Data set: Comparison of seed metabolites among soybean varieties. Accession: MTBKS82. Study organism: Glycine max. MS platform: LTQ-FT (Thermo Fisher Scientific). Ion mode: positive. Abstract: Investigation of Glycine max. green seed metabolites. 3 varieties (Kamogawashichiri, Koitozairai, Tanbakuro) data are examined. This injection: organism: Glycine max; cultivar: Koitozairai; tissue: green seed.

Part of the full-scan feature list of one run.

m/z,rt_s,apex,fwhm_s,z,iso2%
1139.654,1630,5.0e3,87,-,-
1119.694,1630,2.3e3,60,-,-
1204.612,1630,2.0e3,17,-,-
1102.578,1630,9.5e2,30,-,-
469.354,1633,3.2e3,84,-,-
540.947,1633,3.0e3,47,-,-
1118.551,1633,1.1e3,81,-,-
1203.578,1635,5.2e3,22,1,-
783.453,1635,2.1e3,16,-,-
810.394,1635,1.4e3,55,2,-
1104.707,1635,1.2e3,81,-,-
559.353,1635,7.9e2,19,-,-
1145.070,1638,2.3e3,16,-,-
1120.697,1638,1.1e3,25,-,-
625.249,1638,1.0e3,41,-,-
1203.488,1638,8.7e2,16,-,-
610.212,1638,8.0e2,25,-,-
813.464,1641,6.0e3,11,-,-
1085.521,1641,5.3e3,16,1,-
540.612,1641,2.6e3,60,-,-
609.269,1641,1.9e3,30,-,-
1234.663,1641,1.3e3,14,-,-
522.363,1641,1.2e3,32,-,-
235.186,1641,9.6e2,19,-,-
1261.597,1644,2.1e3,11,-,-
1061.554,1644,1.7e3,30,-,-
607.265,1644,8.7e2,16,-,-
496.358,1644,7.6e2,25,-,-
376.019,1646,2.4e3,76,-,-
378.015,1646,2.3e3,54,-,-
541.281,1646,2.3e3,49,-,-
551.854,1646,1.7e3,30,-,-
1119.779,1646,1.5e3,17,-,-
188.017,1646,1.0e3,68,-,-
496.340,1649,5.7e3,98,-,-
497.343,1649,4.7e3,76,-,-
810.349,1649,1.4e3,126,-,-
727.845,1652,5.2e3,8,2,-
1262.107,1652,2.3e3,11,-,-
975.587,1655,2.2e3,19,-,-
496.323,1655,1.8e3,71,-,-
496.315,1655,1.3e3,71,-,-
811.393,1655,1.1e3,40,-,-
497.328,1655,1.0e3,18,-,-
1107.563,1657,5.8e3,21,1,-
1447.175,1657,4.0e3,16,-,-
975.555,1657,2.4e3,16,-,-
359.657,1657,2.0e3,16,-,-
359.912,1657,1.5e3,21,-,-
1446.677,1660,5.1e3,10,-,-
1437.370,1660,5.1e3,16,2,-
1437.447,1660,4.5e3,13,2,-
718.796,1660,2.8e3,13,-,-
504.172,1660,2.7e3,21,-,-
718.814,1660,2.1e3,10,-,-
756.556,1660,1.5e3,19,-,-
719.402,1660,1.2e3,16,-,-
610.298,1660,8.7e2,18,-,-
719.854,1662,4.6e3,11,-,-
975.453,1662,3.6e3,21,1,-
975.389,1662,2.5e3,13,-,-
331.102,1662,2.2e3,35,-,-
975.421,1662,2.1e3,21,-,-
719.230,1662,1.1e3,16,-,-
380.043,1665,1.6e3,156,-,-
1102.613,1665,1.6e3,81,-,-
496.351,1665,1.1e3,68,-,-
727.815,1665,9.2e2,21,-,-
1123.679,1670,2.0e3,11,-,-
540.613,1673,2.8e3,38,-,-
1113.550,1675,5.2e3,16,-,-
1102.582,1675,1.2e3,54,-,-
1102.535,1675,1.0e3,41,-,-
304.640,1681,9.5e2,22,-,-
711.353,1684,4.6e3,16,-,-
1091.567,1684,4.1e3,9,-,-
1408.157,1684,4.0e3,17,2,-
711.298,1684,4.0e3,14,1,-
959.459,1684,2.6e3,11,-,-
496.307,1684,1.6e3,27,-,-
391.287,1684,1.2e3,35,-,-
376.059,1684,7.2e2,25,-,-
945.509,1687,4.9e3,11,-,-
266.232,1687,1.9e3,38,-,-
524.372,1689,1.8e3,49,-,-
117.589,1692,1.2e3,32,-,-
610.233,1692,1.1e3,60,-,-
378.016,1695,2.6e3,22,-,-
810.441,1695,2.2e3,223,1,-
609.266,1695,1.9e3,106,-,-
810.461,1695,1.8e3,323,-,-
1141.660,1695,1.5e3,49,-,-
540.948,1700,2.5e3,16,3,-
376.018,1700,2.3e3,27,-,-
249.206,1700,1.5e3,52,-,-
198.185,1700,1.2e3,24,-,-
810.395,1703,1.6e3,80,-,-
1119.601,1703,9.2e2,27,-,-
486.292,1703,8.6e2,24,-,-
687.290,1705,4.7e3,13,2,-
687.843,1705,3.0e3,11,-,-
378.016,1705,2.4e3,33,-,-
1099.582,1705,1.5e3,8,-,-
687.775,1705,1.4e3,8,-,-
610.300,1705,1.2e3,57,-,-
304.637,1705,1.1e3,74,-,-
1124.680,1708,2.4e3,49,-,-
1139.654,1711,5.5e3,49,1,-
1102.752,1711,1.9e3,74,-,-
609.269,1711,1.8e3,43,-,-
1133.745,1711,1.5e3,46,-,-
470.358,1711,1.4e3,24,-,-
810.827,1711,1.2e3,77,-,-
625.249,1711,1.1e3,46,-,-
188.017,1711,1.0e3,76,-,-
1119.693,1714,2.3e3,30,1,-
610.259,1714,1.1e3,77,-,-
939.494,1716,2.3e3,14,-,-
1101.786,1716,2.1e3,175,-,-
235.186,1716,9.6e2,22,-,-
1121.732,1716,8.6e2,21,-,-
1408.681,1719,3.8e3,11,-,-
485.287,1719,2.5e3,57,-,-
485.295,1719,9.7e2,22,-,-
696.295,1722,2.1e3,14,-,-
376.019,1725,2.4e3,38,-,-
1101.613,1725,2.1e3,194,-,-
1494.880,1725,1.8e3,22,-,-
189.015,1725,1.0e3,25,-,-
309.998,1725,8.1e2,19,-,-
943.528,1727,5.1e3,17,-,-
1031.542,1727,3.9e3,11,-,-
1087.657,1727,3.9e3,11,-,-
304.640,1727,1.4e3,74,-,-
1139.614,1727,9.4e2,49,-,-
610.247,1727,9.1e2,41,-,-
380.013,1727,8.0e2,17,-,-
811.443,1727,7.8e2,22,-,-
485.287,1730,1.9e3,17,-,-
580.333,1730,1.7e3,11,-,-
1083.505,1733,4.0e3,8,1,-
266.232,1733,2.0e3,19,-,-
1101.549,1736,3.4e3,11,1,-
540.612,1736,3.0e3,22,-,-
551.853,1736,1.5e3,14,-,-
686.315,1738,4.8e3,14,-,-
783.454,1741,3.1e3,9,-,-
405.197,1741,1.1e3,63,-,-
378.015,1744,2.7e3,25,-,-
379.046,1744,9.8e2,52,-,-
813.509,1747,1.7e3,16,-,-
378.051,1747,1.2e3,24,-,-
609.242,1747,1.0e3,58,-,-
714.505,1747,8.9e2,14,-,-
1277.002,1750,4.2e3,10,2,-
1275.841,1750,3.7e3,13,3,-
331.103,1750,3.0e3,19,-,-
638.041,1750,2.4e3,8,-,-
638.264,1750,2.1e3,16,2,-
504.172,1750,1.9e3,38,-,-
637.736,1750,1.7e3,10,-,-
382.029,1750,1.6e3,25,-,-
810.349,1750,1.5e3,102,-,-
1102.534,1750,1.4e3,36,-,-
331.094,1750,8.8e2,16,-,-
1275.882,1752,4.9e3,10,3,-
638.322,1752,4.4e3,16,2,-
637.776,1752,4.2e3,10,2,-
379.039,1752,3.3e3,11,-,-
1277.226,1752,3.1e3,10,2,-
637.791,1752,2.9e3,10,-,-
813.420,1752,2.8e3,13,-,-
378.029,1752,2.1e3,102,-,-
813.397,1752,1.9e3,10,-,-
813.373,1752,1.8e3,16,-,-
1275.135,1752,1.5e3,13,-,-
379.030,1752,1.3e3,30,-,-
810.896,1755,1.9e3,106,-,-
638.351,1755,1.6e3,13,-,-
1119.562,1755,1.6e3,16,-,-
1118.551,1755,1.2e3,111,-,-
1101.641,1757,1.4e3,41,-,-
551.854,1757,1.4e3,22,-,-
378.038,1760,4.2e3,52,-,-
810.943,1760,1.9e3,168,-,-
188.017,1760,8.6e2,24,-,-
1139.616,1763,1.2e3,19,-,-
609.307,1766,2.6e3,27,-,-
1132.741,1766,2.4e3,27,1,-
1118.774,1766,2.4e3,19,1,-
376.018,1766,2.2e3,11,-,-
609.229,1766,1.5e3,109,-,-
611.287,1766,1.1e3,49,-,-
810.480,1766,9.1e2,14,-,-
1139.654,1768,6.2e3,22,-,-
1118.690,1768,3.9e3,76,-,-
1124.680,1768,2.2e3,16,1,-
1123.709,1768,1.5e3,16,-,-
469.354,1771,3.1e3,22,-,-
378.016,1771,2.3e3,16,-,-
541.281,1771,2.0e3,61,-,-
610.259,1771,1.3e3,19,-,-
559.353,1771,8.6e2,11,-,-
609.241,1777,1.3e3,30,-,-
380.026,1777,9.5e2,46,-,-
1246.386,1779,5.4e3,11,3,-
1114.555,1779,4.2e3,16,-,-
1247.656,1779,3.8e3,11,-,-
1255.061,1779,2.9e3,11,-,-
622.771,1779,2.9e3,14,-,-
1247.710,1779,2.8e3,11,-,-
623.328,1779,2.8e3,14,2,-
783.411,1779,2.8e3,16,-,-
623.790,1779,2.5e3,14,-,-
622.785,1779,2.3e3,11,-,-
623.774,1779,2.2e3,19,-,-
376.019,1779,2.1e3,22,-,-
1263.685,1779,1.7e3,11,-,-
622.802,1779,1.4e3,11,-,-
623.747,1779,1.4e3,16,-,-
1102.536,1779,1.4e3,27,-,-
551.359,1779,1.1e3,24,-,-
625.250,1779,8.6e2,19,-,-
1247.553,1782,4.6e3,11,-,-
1080.057,1782,3.2e3,11,-,-
378.021,1782,2.4e3,694,-,-
381.036,1782,2.4e3,98,-,-
331.102,1782,2.2e3,11,-,-
783.429,1782,1.5e3,16,-,-
623.261,1782,1.3e3,24,-,-
810.850,1782,1.2e3,226,-,-
1119.598,1782,1.2e3,41,-,-
810.326,1785,1.4e3,228,2,-
1120.692,1785,9.5e2,32,-,-
189.015,1785,8.9e2,48,-,-
610.248,1785,7.2e2,40,-,-
960.498,1787,3.2e3,8,-,-
609.229,1787,1.4e3,98,-,-
941.512,1790,4.2e3,11,1,-
1119.780,1790,1.7e3,63,-,-
198.185,1790,1.2e3,37,-,-
607.266,1790,9.2e2,22,-,-
562.322,1793,2.4e3,19,-,-
304.634,1793,1.8e3,235,-,-
545.296,1793,1.5e3,21,-,-
1124.710,1793,8.5e2,19,-,-
1015.548,1795,5.3e3,11,-,-
378.040,1795,3.5e3,29,-,-
1085.554,1795,2.7e3,13,1,-
626.279,1795,1.4e3,50,-,-
550.314,1795,1.2e3,11,-,-
378.050,1795,9.3e2,68,-,-
1139.614,1795,8.0e2,16,-,-
1102.620,1798,1.4e3,124,-,-
304.641,1798,1.3e3,133,-,-
550.829,1798,7.9e2,13,-,-
540.947,1801,3.1e3,41,-,-
1139.744,1801,7.9e2,26,-,-
1031.545,1804,2.6e3,18,-,-
1073.478,1806,4.6e3,10,1,-
1045.636,1806,4.2e3,15,1,-
266.232,1806,2.5e3,13,-,-
188.017,1806,1.2e3,79,-,-
1125.684,1806,1.1e3,31,-,-
522.762,1809,5.6e3,12,2,-
522.772,1809,3.6e3,18,-,-
1045.676,1809,2.9e3,12,1,-
1074.525,1809,2.2e3,15,-,-
522.736,1809,1.7e3,12,-,-
1045.322,1809,1.6e3,10,-,-
1101.641,1811,1.3e3,39,-,-
1102.579,1811,1.2e3,110,-,-
625.262,1811,8.0e2,15,-,-
376.019,1813,2.2e3,35,-,-
249.206,1813,1.8e3,52,-,-
377.044,1813,1.6e3,55,-,-
763.464,1816,5.6e3,11,-,-
781.473,1816,5.4e3,11,-,-
895.506,1816,4.5e3,11,-,-
605.441,1816,3.2e3,8,-,-
308.001,1816,1.2e3,39,-,-
1104.706,1819,1.5e3,41,-,-
559.353,1819,1.0e3,38,-,-
1101.828,1819,8.0e2,63,-,-
1140.657,1821,4.4e3,47,-,-
1102.791,1821,1.4e3,55,-,-
1123.708,1821,1.3e3,42,-,-
607.266,1821,9.7e2,67,-,-
378.016,1824,2.6e3,84,-,-
1139.615,1824,7.2e2,14,-,-
379.038,1826,3.6e3,79,-,-
610.299,1826,8.9e2,31,-,-
267.236,1826,8.3e2,26,-,-
377.041,1828,3.1e3,46,-,-
943.277,1828,2.0e3,11,2,-
314.495,1828,1.3e3,13,-,-
811.374,1828,9.9e2,95,2,-
550.828,1828,8.5e2,14,-,-
943.896,1828,8.3e2,18,-,-
945.508,1830,5.0e3,13,-,-
471.728,1830,4.0e3,13,2,-
471.736,1830,3.9e3,13,2,-
314.500,1830,2.9e3,11,-,-
471.773,1830,2.9e3,13,2,-
471.721,1830,2.7e3,11,-,-
797.468,1830,2.5e3,8,-,-
314.497,1830,2.5e3,13,-,-
471.780,1830,2.3e3,15,2,-
471.716,1830,2.0e3,8,-,-
380.022,1830,1.6e3,23,-,-
314.506,1830,1.1e3,8,-,-
944.907,1830,8.4e2,16,-,-
1494.861,1833,1.7e3,52,-,-
608.273,1833,1.4e3,23,-,-
612.209,1833,1.1e3,39,-,-
314.515,1833,9.7e2,8,-,-
513.306,1837,1.1e3,10,-,-
224.185,1837,9.2e2,31,-,-
540.612,1839,3.0e3,14,-,-
1124.709,1839,1.7e3,19,-,-
1123.593,1839,9.0e2,45,-,-
378.051,1839,8.5e2,56,-,-
551.352,1842,2.1e3,71,-,-
810.897,1842,1.9e3,51,-,-
469.354,1845,3.4e3,60,-,-
117.589,1845,9.3e2,41,-,-
381.028,1845,8.2e2,11,-,-
541.280,1847,2.0e3,39,-,-
1133.746,1847,1.9e3,57,-,-
609.269,1847,1.7e3,76,-,-
716.524,1847,1.6e3,36,-,-
714.572,1847,1.0e3,51,-,-
714.530,1847,8.1e2,22,-,-
609.320,1847,7.2e2,26,-,-
1125.684,1850,1.3e3,24,-,-
625.303,1850,8.5e2,33,-,-
189.015,1850,8.4e2,27,-,-
540.613,1853,3.1e3,50,-,-
1118.777,1853,2.7e3,41,-,-
1123.708,1853,2.0e3,56,-,-
1119.817,1853,1.4e3,124,-,-
1102.534,1853,1.1e3,35,-,-
1139.742,1853,1.1e3,24,-,-
469.363,1853,8.9e2,22,-,-
377.032,1853,8.4e2,45,-,-
810.963,1855,1.4e3,51,-,-
198.185,1855,7.1e2,37,-,-
1118.691,1858,3.9e3,60,-,-
1045.486,1858,2.1e3,19,1,-
551.352,1861,1.9e3,35,2,-
1045.605,1861,1.3e3,24,-,-
382.030,1861,1.0e3,27,-,-
308.001,1861,9.9e2,16,-,-
1043.397,1864,1.9e3,11,1,-
559.352,1864,1.1e3,41,-,-
685.480,1864,9.5e2,24,-,-
1015.661,1866,1.4e3,11,-,-
1139.567,1866,9.0e2,46,-,-
1015.478,1869,6.2e3,14,1,19
1032.575,1869,3.5e3,11,1,-
378.039,1869,3.2e3,64,-,-
983.523,1869,2.9e3,11,-,-
376.019,1869,2.3e3,46,-,-
1016.506,1869,2.2e3,11,-,-
507.758,1869,2.1e3,11,-,-
869.490,1869,1.9e3,14,-,-
737.449,1869,1.7e3,14,-,-
716.558,1869,1.2e3,82,-,-
1140.702,1869,1.1e3,19,-,-
1123.733,1869,1.1e3,38,-,-
469.339,1869,9.7e2,46,-,-
625.249,1869,9.1e2,67,-,-
714.590,1869,8.4e2,33,-,-
1119.599,1869,8.1e2,49,-,-
811.464,1869,7.5e2,54,-,-
235.177,1872,2.2e3,72,-,-
1029.567,1872,1.8e3,11,-,-
609.242,1872,1.1e3,54,-,-
117.589,1872,8.1e2,27,-,-
958.511,1875,1.9e3,11,-,-
1123.553,1875,7.6e2,14,-,-
811.919,1877,2.8e3,50,-,-
1141.659,1877,2.1e3,51,-,-
1125.682,1877,1.2e3,14,-,-
610.233,1877,1.1e3,38,-,-
715.523,1877,9.3e2,49,-,-
540.948,1880,2.8e3,21,3,-
1132.743,1880,2.3e3,21,-,-
249.206,1880,1.7e3,46,-,-
470.357,1880,1.4e3,56,-,-
714.503,1880,1.4e3,49,-,-
1139.614,1880,1.3e3,16,-,-
610.259,1880,1.3e3,108,-,-
715.508,1880,1.1e3,48,-,-
1139.701,1880,9.8e2,46,-,-
564.338,1883,2.3e3,11,-,-
609.266,1883,1.8e3,151,-,-
1102.536,1883,1.2e3,18,-,-
1118.851,1883,8.3e2,16,-,-
714.483,1885,1.6e3,48,-,-
